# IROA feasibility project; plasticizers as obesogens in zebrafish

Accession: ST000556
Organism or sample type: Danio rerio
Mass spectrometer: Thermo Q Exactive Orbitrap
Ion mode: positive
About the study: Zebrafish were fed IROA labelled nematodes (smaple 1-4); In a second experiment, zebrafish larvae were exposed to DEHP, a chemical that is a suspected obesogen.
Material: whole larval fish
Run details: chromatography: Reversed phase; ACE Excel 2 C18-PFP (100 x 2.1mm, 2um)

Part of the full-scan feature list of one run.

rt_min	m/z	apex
14.64	81.520	7.7e4
14.64	273.206	9.6e4
14.64	443.238	8.9e4
14.64	295.189	5.0e4
14.65	403.247	1.2e5
14.67	424.364	1.2e5
14.69	299.257	9.8e4
14.70	482.406	2.8e5
14.70	487.358	5.4e4
14.70	84.058	4.0e4
14.70	212.053	3.9e4
14.71	465.378	4.5e4
14.71	85.076	7.2e4
14.72	91.054	1.0e5
14.72	310.200	4.7e4
14.72	190.050	6.9e4
14.73	81.521	7.4e4
14.73	283.262	5.4e4
14.73	324.217	5.2e4
14.74	275.258	1.8e5
14.74	297.239	1.4e5
14.75	385.290	7.2e4
14.75	380.335	2.0e5
14.75	363.309	8.4e4
14.75	81.520	7.7e4
14.76	228.269	8.8e4
14.76	84.058	4.1e4
14.77	102.535	4.7e4
14.78	443.332	1.6e5
14.78	421.351	8.1e4
14.78	213.185	4.4e4
14.80	228.231	1.9e5
14.81	84.058	4.3e4
14.82	494.173	6.8e4
14.82	501.087	3.7e4
14.82	371.101	3.0e5
14.82	167.055	2.8e5
14.82	190.071	2.6e5
14.82	149.045	1.8e5
14.82	224.063	5.5e4
14.83	297.081	2.6e5
14.83	303.251	6.2e4
14.84	336.309	2.7e5
14.84	319.282	1.5e5
14.84	341.265	1.3e5
14.84	85.076	6.7e4
14.84	227.200	5.5e4
14.84	851.252	3.9e4
14.86	850.252	5.3e4
14.86	210.221	4.4e4
14.86	399.308	1.7e5
14.86	84.058	4.2e4
14.87	377.324	2.0e5
14.87	81.520	6.1e4
14.89	238.199	8.4e4
14.89	84.058	3.9e4
14.89	283.262	3.8e4
14.89	329.210	3.7e4
14.91	756.549	4.0e4
14.92	85.076	7.6e4
14.92	84.058	4.1e4
14.92	81.520	5.6e4
14.95	275.258	2.2e5
14.95	297.239	1.8e5
14.95	292.283	1.2e5
14.96	333.299	2.2e5
14.96	355.280	2.1e5
14.96	151.096	6.0e4
14.96	84.058	4.1e4
14.96	141.091	4.0e4
14.96	299.257	1.2e5
14.97	339.289	5.5e4
14.99	84.058	3.8e4
14.99	261.183	8.2e4
15.00	90.507	3.7e4
15.01	81.520	5.1e4
15.04	199.169	2.7e5
15.04	304.248	4.2e4
15.04	309.203	3.7e4
15.05	111.117	1.5e5
15.05	403.231	1.3e5
15.06	425.216	5.0e4
15.06	311.255	1.2e5
15.06	807.568	8.1e4
15.06	289.273	1.3e5
15.06	306.299	9.3e4
15.07	301.215	6.6e4
15.07	81.520	4.6e4
15.08	107.070	4.4e4
15.09	299.257	9.8e4
15.09	255.232	4.9e4
15.10	807.577	9.7e4
15.12	366.226	9.5e4
15.12	357.299	6.2e4
15.12	71.085	4.3e4
15.12	219.065	3.8e4
15.13	349.201	2.1e5
15.13	371.182	1.8e5
15.15	807.567	1.1e5
15.15	81.520	4.7e4
15.18	300.289	2.0e5
15.18	85.076	6.4e4
15.18	253.288	5.3e4
15.18	81.520	3.7e4
15.18	90.526	1.1e5
15.19	84.058	4.2e4
15.20	113.071	4.3e4
15.20	125.096	2.8e5
15.20	143.106	6.0e4
15.21	443.238	1.5e5
15.21	438.284	9.2e4
15.21	403.247	4.9e4
15.23	88.076	1.2e5
15.23	280.264	4.3e4
15.24	221.153	1.2e5
15.24	438.379	4.6e4
15.24	81.520	4.3e4
15.25	85.076	6.0e4
15.26	429.261	2.0e5
15.26	149.023	1.9e5
15.27	90.526	1.2e5
15.27	424.307	4.6e4
15.28	84.058	4.6e4
15.29	88.076	1.1e5
15.29	90.977	1.0e5
15.30	85.076	6.2e4
15.32	283.262	4.0e4
15.33	85.076	6.5e4
15.33	90.507	3.6e4
15.34	807.567	1.6e5
15.35	356.353	4.4e4
15.36	394.354	6.7e4
15.36	327.324	3.8e4
15.37	90.976	9.1e4
15.37	85.076	1.2e5
15.37	81.045	9.4e4
15.38	227.199	4.1e4
15.40	90.526	9.8e4
15.41	85.076	7.6e4
15.41	88.076	1.1e5
15.41	459.244	3.7e4
15.42	119.086	2.2e5
15.42	338.342	5.0e4
15.42	356.352	3.8e4
15.44	221.153	2.1e5
15.44	217.159	4.1e4
15.45	111.091	3.7e4
15.45	355.281	3.6e4
15.46	350.324	7.3e4
15.46	228.231	5.1e4
15.48	85.076	1.1e5
15.49	149.023	1.6e5
15.49	279.158	1.2e5
15.49	429.261	7.0e4
15.49	167.034	4.5e4
15.49	684.204	4.0e4
15.50	251.047	8.2e4
15.50	407.278	8.1e4
15.52	434.467	3.8e4
15.53	88.076	1.1e5
15.54	807.567	1.8e5
15.54	90.977	1.2e5
15.54	90.526	9.2e4
15.54	111.066	7.3e4
15.54	96.056	4.1e4
15.57	87.055	4.6e4
15.59	135.080	6.6e4
15.59	286.309	4.8e4
15.60	371.315	4.6e4
15.61	311.294	1.1e5
15.61	333.276	3.8e4
15.63	85.076	6.4e4
15.63	926.272	4.0e4
15.65	924.270	5.1e4
15.66	88.076	1.1e5
15.66	393.200	5.2e4
15.67	223.063	1.7e5
15.67	149.044	4.1e4
15.67	90.507	3.7e4
15.67	559.132	2.8e5
15.67	519.137	1.4e5
15.67	331.190	1.1e5
15.67	537.148	8.5e4
15.67	190.071	6.3e4
15.67	167.055	5.2e4
15.67	568.189	4.7e4
15.67	297.080	4.5e4
15.67	353.171	3.8e4
15.68	85.076	1.0e5
15.68	433.990	3.8e4
15.72	90.526	9.9e4
15.72	71.085	5.3e4
15.73	80.948	8.9e4
15.73	453.242	6.4e4
15.73	99.531	1.1e5
15.74	71.085	9.4e4
15.74	235.205	6.1e4
15.74	131.533	5.3e4
15.74	94.040	3.8e4
15.75	256.299	1.6e5
15.75	389.266	4.7e4
15.76	807.565	1.8e5
15.76	83.080	4.8e4
15.76	243.181	4.4e4
15.76	219.175	8.6e4
15.77	241.891	4.5e4
15.77	71.085	1.6e5
15.77	84.058	6.6e4
15.77	98.984	4.0e4
15.78	304.298	2.0e5
15.78	90.526	1.2e5
15.78	85.101	6.7e4
15.78	81.520	4.8e4
15.78	807.574	1.9e5
15.78	83.041	4.6e4
15.78	433.996	3.7e4
15.79	452.240	2.0e5
15.79	437.231	1.4e5
15.79	925.270	4.9e4
15.79	243.266	1.1e5
15.79	97.076	8.9e4
15.79	356.351	5.0e4
15.80	393.197	7.1e4
15.80	828.547	5.5e4
15.80	84.058	6.7e4
15.81	243.189	5.7e4
15.81	331.284	9.7e4
15.81	95.060	7.5e4
15.82	90.976	1.3e5
15.82	422.290	1.2e5
15.82	405.262	1.1e5
15.82	646.538	5.3e4
15.82	111.522	4.1e4
15.82	313.272	4.3e4
15.82	127.111	2.5e5
15.82	427.243	1.2e5
15.82	109.101	5.5e4
15.82	83.081	3.9e4
15.83	83.080	4.5e4
15.83	74.060	1.7e5
15.84	99.531	1.0e5
15.86	242.389	1.4e5
15.86	83.040	4.5e4
15.86	433.989	3.9e4
15.87	85.076	2.0e5
15.87	81.045	1.5e5
15.87	99.531	1.2e5
15.87	113.071	5.5e4
15.87	83.081	3.9e4
15.87	123.079	3.9e4
15.87	85.101	3.7e4
15.88	74.060	1.7e5
15.88	109.522	1.1e5
15.89	90.507	3.9e4
15.89	95.060	6.9e4
15.90	74.060	1.7e5
15.90	84.058	5.5e4
15.91	85.076	1.4e5
15.96	81.520	3.7e4
15.97	90.526	9.4e4
15.97	84.058	5.2e4
15.98	85.076	7.9e4
16.01	411.211	3.8e4
16.01	90.507	3.6e4
16.03	90.526	8.8e4
16.03	88.076	1.2e5
16.04	332.279	2.3e5
16.04	259.189	4.5e4
16.07	85.076	1.2e5
16.08	313.273	1.6e5
16.08	256.263	2.0e5
16.09	255.231	8.3e4
16.09	389.266	8.0e4
16.10	429.261	3.9e4
16.11	85.076	9.9e4
16.12	90.526	8.3e4
16.14	90.976	1.3e5
16.14	422.291	5.3e4
16.15	127.111	2.8e5
16.15	427.243	5.6e4
16.16	434.467	3.7e4
16.17	282.279	1.2e5
16.19	88.076	1.0e5
16.21	85.076	1.3e5
16.21	97.076	7.8e4
16.24	90.526	8.1e4
16.27	702.214	4.0e4
16.29	88.076	1.1e5
16.30	85.076	9.6e4
16.32	90.526	8.1e4
16.35	90.526	7.1e4
16.35	463.361	6.6e4
16.35	393.199	5.0e4
16.38	445.334	1.6e5
16.38	467.317	3.0e5
16.39	462.360	2.4e5
16.40	446.339	4.6e4
16.42	90.526	7.2e4
16.44	97.076	7.4e4
16.44	405.262	4.4e4
16.47	433.991	3.6e4
16.48	99.531	1.1e5
16.49	179.070	5.6e4
16.51	85.076	1.2e5
16.52	98.071	3.7e4
16.55	85.076	8.9e4
16.55	88.076	1.1e5
16.62	369.350	1.7e5
16.62	71.086	6.5e4
16.62	113.132	3.9e4
16.62	422.327	5.8e4
16.63	167.033	8.3e4
16.63	279.158	1.8e5
16.63	88.076	1.2e5
16.64	436.340	6.0e4
16.64	429.240	5.1e4
16.66	85.076	7.7e4
16.68	370.355	5.4e4
16.69	371.100	2.3e5
16.69	223.063	1.9e5
16.69	642.211	4.3e4
16.70	633.148	2.9e5
16.70	445.120	1.1e5
16.71	402.357	4.6e4
16.74	80.948	1.2e5
16.77	81.520	4.2e4
16.81	81.520	4.6e4
16.82	102.068	3.8e4
16.83	90.526	9.9e4
16.84	102.074	2.8e5
16.84	81.520	5.0e4
16.86	721.574	4.6e4
16.86	146.980	2.2e5
16.86	107.967	1.1e5
16.87	158.964	5.1e4
16.87	81.520	4.5e4
16.88	74.096	5.9e4
16.88	90.526	9.7e4
16.88	167.100	8.5e4
16.89	87.055	7.8e4
16.89	289.177	4.2e4
16.89	198.861	4.2e4
16.90	94.065	1.1e5
16.90	196.864	4.4e4
16.90	137.107	4.1e4
16.90	111.066	1.9e5
16.90	108.081	1.1e5
16.90	130.061	4.8e4
16.91	130.097	7.3e4
16.91	177.113	6.3e4
16.91	82.945	5.0e4
16.91	706.587	4.0e4
16.91	165.114	2.5e5
16.91	353.218	5.4e4
16.91	114.091	5.1e4
16.91	782.565	4.9e4
16.91	225.135	4.7e4
16.91	218.919	4.4e4
16.92	90.977	2.3e5
16.92	226.951	1.4e5
16.92	104.107	1.1e5
16.92	90.526	9.0e4
16.92	699.594	5.5e4
16.92	139.097	4.9e4
16.92	115.086	4.5e4
16.92	123.091	1.7e5
16.92	72.081	6.6e4
16.92	133.076	6.4e4
16.92	122.096	4.8e4
16.92	84.081	4.6e4
16.92	160.087	4.3e4
16.93	88.076	1.6e5
16.93	81.520	5.4e4
16.94	705.582	8.1e4
16.95	216.922	1.4e5
16.95	141.102	5.5e4
16.95	167.012	4.4e4
16.96	206.893	5.1e4
16.96	80.948	1.5e5
16.97	81.520	5.3e4
16.98	100.076	3.8e4
16.98	122.547	1.0e5
17.00	110.020	1.7e5
17.00	330.204	8.3e4
17.00	776.228	3.6e4
17.01	71.061	8.6e4
17.01	152.082	2.9e5
17.01	162.090	1.8e5
17.01	154.098	1.7e5
17.01	114.068	1.4e5
17.01	97.052	1.3e5
17.01	127.086	7.6e4
17.01	150.090	7.5e4
17.01	188.092	6.9e4
17.01	181.108	5.9e4
17.01	164.082	4.8e4
17.01	86.060	4.4e4
17.01	75.055	3.9e4
17.02	165.078	1.4e5
17.02	141.079	6.6e4
